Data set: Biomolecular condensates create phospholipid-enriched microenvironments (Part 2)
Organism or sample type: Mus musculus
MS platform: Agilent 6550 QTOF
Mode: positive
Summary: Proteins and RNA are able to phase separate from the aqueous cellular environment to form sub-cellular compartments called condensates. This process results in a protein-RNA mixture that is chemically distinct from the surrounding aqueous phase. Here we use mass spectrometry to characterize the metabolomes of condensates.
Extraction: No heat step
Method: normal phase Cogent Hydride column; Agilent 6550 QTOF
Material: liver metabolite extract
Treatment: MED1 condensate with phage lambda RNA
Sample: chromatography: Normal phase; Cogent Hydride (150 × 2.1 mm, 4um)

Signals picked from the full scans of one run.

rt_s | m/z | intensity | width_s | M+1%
95 | 332.2 | 1.8e4 | 13 | -
95 | 235.2 | 1.8e4 | 11 | -
95 | 137.1 | 1.7e4 | 13 | -
95 | 153.1 | 1.7e4 | 14 | -
95 | 737.6 | 1.7e4 | 6 | -
95 | 121.1 | 1.7e4 | 13 | -
95 | 416.3 | 1.7e4 | 10 | -
95 | 397.3 | 1.6e4 | 12 | -
95 | 301.2 | 1.6e4 | 19 | -
95 | 290.2 | 1.6e4 | 10 | -
95 | 287.2 | 1.6e4 | 13 | -
95 | 409.4 | 1.6e4 | 12 | -
95 | 111.1 | 1.5e4 | 13 | -
95 | 155.1 | 1.5e4 | 13 | -
95 | 139.1 | 1.5e4 | 14 | -
95 | 328.3 | 1.4e4 | 10 | -
95 | 399.3 | 1.4e4 | 12 | -
95 | 329.2 | 1.4e4 | 15 | -
95 | 309.2 | 1.4e4 | 14 | -
95 | 265.2 | 1.4e4 | 12 | -
95 | 426.4 | 1.4e4 | 13 | -
95 | 427.4 | 1.4e4 | 12 | -
95 | 273.2 | 1.3e4 | 5 | -
95 | 357.3 | 1.3e4 | 12 | -
95 | 139.1 | 1.3e4 | 12 | -
95 | 312.3 | 1.2e4 | 11 | -
95 | 343.2 | 1.2e4 | 11 | -
95 | 403.2 | 1.2e4 | 5 | -
95 | 268.2 | 1.2e4 | 10 | -
95 | 171.1 | 1.2e4 | 12 | -
95 | 753.6 | 1.2e4 | 4 | -
95 | 232.2 | 1.1e4 | 12 | -
95 | 145.1 | 1.1e4 | 12 | -
95 | 291.2 | 1.1e4 | 4 | -
95 | 426.4 | 1.1e4 | 12 | -
95 | 86.1 | 1.1e4 | 12 | -
95 | 323.3 | 1.1e4 | 7 | -
95 | 171.1 | 9.7e3 | 12 | -
95 | 442.4 | 9.6e3 | 8 | -
95 | 221.2 | 9.4e3 | 10 | -
95 | 277.2 | 9.4e3 | 10 | -
95 | 292.2 | 9.3e3 | 10 | -
95 | 101.1 | 8.3e3 | 10 | -
96 | 109.1 | 3.0e4 | 8 | -
96 | 381.3 | 3.0e4 | 8 | -
96 | 347.2 | 2.8e4 | 7 | -
96 | 508.5 | 2.6e4 | 4 | -
96 | 97.1 | 2.6e4 | 16 | -
96 | 237.1 | 2.6e4 | 19 | -
96 | 300.3 | 2.5e4 | 10 | -
96 | 360.3 | 2.1e4 | 13 | -
96 | 300.3 | 2.0e4 | 4 | -
96 | 267.2 | 1.9e4 | 14 | -
96 | 169.1 | 1.9e4 | 13 | -
96 | 131.1 | 1.8e4 | 13 | -
96 | 165.1 | 1.5e4 | 11 | -
96 | 141.1 | 1.4e4 | 15 | -
96 | 273.2 | 1.4e4 | 12 | -
96 | 742.6 | 1.2e4 | 10 | -
96 | 185.1 | 1.2e4 | 12 | -
96 | 645.5 | 1.2e4 | 12 | -
96 | 115.1 | 1.1e4 | 7 | -
96 | 165.1 | 1.1e4 | 12 | -
96 | 295.3 | 1.0e4 | 11 | -
96 | 99.0 | 9.5e3 | 9 | -
97 | 355.0 | 3.6e4 | 10 | -
97 | 458.3 | 3.1e4 | 7 | -
97 | 318.2 | 1.3e4 | 11 | -
98 | 318.1 | 3.4e4 | 14 | -
99 | 419.2 | 2.3e4 | 5 | -
99 | 419.1 | 2.2e4 | 9 | -
99 | 396.4 | 2.1e4 | 10 | -
99 | 579.5 | 1.5e4 | 5 | -
99 | 112.9 | 1.3e4 | 7 | -
99 | 416.3 | 1.3e4 | 5 | -
99 | 418.0 | 1.2e4 | 12 | -
99 | 611.5 | 8.6e3 | 4 | -
100 | 256.2 | 3.5e4 | 7 | -
100 | 268.0 | 2.7e4 | 10 | -
100 | 240.2 | 2.5e4 | 6 | -
100 | 179.1 | 2.1e4 | 12 | -
100 | 197.2 | 1.9e4 | 12 | -
100 | 904.4 | 1.9e4 | 15 | -
100 | 453.4 | 1.7e4 | 10 | -
100 | 179.1 | 1.2e4 | 4 | -
100 | 430.4 | 1.2e4 | 10 | -
100 | 344.3 | 1.2e4 | 6 | -
100 | 263.2 | 1.2e4 | 15 | -
100 | 46.1 | 1.1e4 | 8 | -
100 | 458.4 | 1.0e4 | 6 | -
101 | 425.4 | 3.7e4 | 5 | -
101 | 279.1 | 3.5e4 | 5 | -
101 | 524.5 | 3.0e4 | 3 | -
101 | 281.2 | 2.9e4 | 40 | -
101 | 518.4 | 2.6e4 | 5 | -
101 | 397.4 | 2.3e4 | 10 | -
101 | 151.1 | 2.3e4 | 5 | -
101 | 383.4 | 2.1e4 | 10 | -
101 | 151.0 | 2.1e4 | 7 | -
101 | 302.2 | 2.1e4 | 11 | -
101 | 580.5 | 1.9e4 | 5 | -
101 | 173.1 | 1.5e4 | 5 | -
101 | 423.4 | 1.4e4 | 11 | -
101 | 314.2 | 1.3e4 | 15 | -
101 | 265.0 | 1.2e4 | 11 | -
102 | 597.5 | 3.1e4 | 4 | -
102 | 330.3 | 2.8e4 | 6 | -
102 | 529.4 | 1.5e4 | 6 | -
102 | 115.1 | 1.1e4 | 5 | -
102 | 441.4 | 1.1e4 | 8 | -
103 | 35.1 | 2.0e4 | 6 | -
103 | 202.1 | 1.7e4 | 12 | -
103 | 71.0 | 1.3e4 | 4 | -
104 | 177.1 | 2.8e4 | 5 | -
104 | 396.4 | 1.9e4 | 5 | -
104 | 922.0 | 9.5e3 | 8 | -
105 | 331.3 | 2.7e4 | 7 | -
106 | 259.2 | 2.8e4 | 92 | -
107 | 637.3 | 2.4e4 | 54 | -
109 | 647.5 | 3.2e4 | 22 | -
109 | 385.1 | 3.1e4 | 15 | -
109 | 243.2 | 3.0e4 | 109 | -
109 | 329.2 | 2.8e4 | 41 | -
109 | 187.1 | 2.1e4 | 9 | -
110 | 325.3 | 3.0e4 | 6 | -
110 | 118.1 | 2.6e4 | 26 | -
111 | 100.1 | 2.6e4 | 6 | -
111 | 473.3 | 1.7e4 | 4 | -
112 | 145.1 | 3.1e4 | 91 | -
112 | 86.1 | 2.8e4 | 88 | -
112 | 722.5 | 2.3e4 | 5 | -
112 | 142.1 | 1.9e4 | 4 | -
113 | 384.0 | 2.5e4 | 33 | -
114 | 325.3 | 3.5e4 | 11 | -
115 | 328.3 | 2.8e4 | 11 | -
115 | 357.3 | 2.5e4 | 33 | -
115 | 211.2 | 2.2e4 | 41 | -
115 | 156.1 | 2.0e4 | 25 | -
116 | 329.3 | 3.4e4 | 42 | -
116 | 371.3 | 3.2e4 | 12 | -
116 | 360.3 | 2.9e4 | 47 | -
116 | 286.2 | 2.8e4 | 12 | -
116 | 372.3 | 2.8e4 | 14 | -
116 | 342.3 | 2.6e4 | 16 | -
116 | 253.2 | 2.4e4 | 41 | -
116 | 197.2 | 1.8e4 | 32 | -
117 | 192.1 | 3.4e4 | 15 | -
117 | 314.3 | 3.1e4 | 14 | -
117 | 267.2 | 2.2e4 | 41 | -
117 | 225.2 | 2.2e4 | 39 | -
117 | 232.1 | 2.0e4 | 20 | -
117 | 385.3 | 1.9e4 | 21 | -
117 | 411.4 | 1.7e4 | 19 | -
117 | 200.1 | 1.6e4 | 33 | -
117 | 394.4 | 1.6e4 | 29 | -
118 | 419.1 | 3.5e4 | 40 | -
118 | 223.2 | 2.7e4 | 107 | -
118 | 356.3 | 2.2e4 | 19 | -
118 | 216.2 | 2.1e4 | 13 | -
118 | 215.1 | 2.1e4 | 37 | -
118 | 259.2 | 1.9e4 | 37 | -
118 | 367.4 | 1.4e4 | 16 | -
119 | 342.3 | 2.7e4 | 4 | -
119 | 383.4 | 2.4e4 | 38 | -
119 | 149.0 | 2.4e4 | 43 | -
119 | 253.2 | 2.3e4 | 43 | -
119 | 274.2 | 1.9e4 | 11 | -
119 | 397.3 | 1.8e4 | 31 | -
119 | 430.4 | 1.6e4 | 28 | -
120 | 339.3 | 3.1e4 | 112 | -
120 | 260.2 | 3.1e4 | 45 | -
120 | 369.3 | 3.0e4 | 41 | -
120 | 111.0 | 2.3e4 | 36 | -
120 | 200.1 | 2.2e4 | 31 | -
120 | 153.1 | 1.7e4 | 27 | -
120 | 202.1 | 1.7e4 | 28 | -
120 | 398.4 | 1.7e4 | 27 | -
120 | 395.4 | 1.6e4 | 23 | -
120 | 439.4 | 1.4e4 | 13 | -
120 | 433.2 | 1.3e4 | 12 | -
121 | 311.3 | 3.6e4 | 29 | -
121 | 246.2 | 3.4e4 | 41 | -
121 | 344.3 | 3.1e4 | 18 | -
121 | 230.2 | 3.0e4 | 17 | -
121 | 372.3 | 2.9e4 | 33 | -
121 | 316.3 | 2.8e4 | 45 | -
121 | 276.2 | 2.7e4 | 46 | -
121 | 273.2 | 2.5e4 | 72 | -
121 | 318.2 | 2.3e4 | 32 | -
121 | 237.2 | 2.1e4 | 14 | -
121 | 185.1 | 1.9e4 | 35 | -
121 | 414.4 | 1.7e4 | 27 | -
121 | 281.2 | 1.7e4 | 28 | -
122 | 300.3 | 2.9e4 | 23 | -
122 | 286.2 | 2.8e4 | 31 | -
122 | 357.3 | 2.8e4 | 25 | -
122 | 388.3 | 2.7e4 | 42 | -
122 | 197.1 | 2.3e4 | 40 | -
122 | 239.2 | 2.2e4 | 43 | -
122 | 109.1 | 2.1e4 | 42 | -
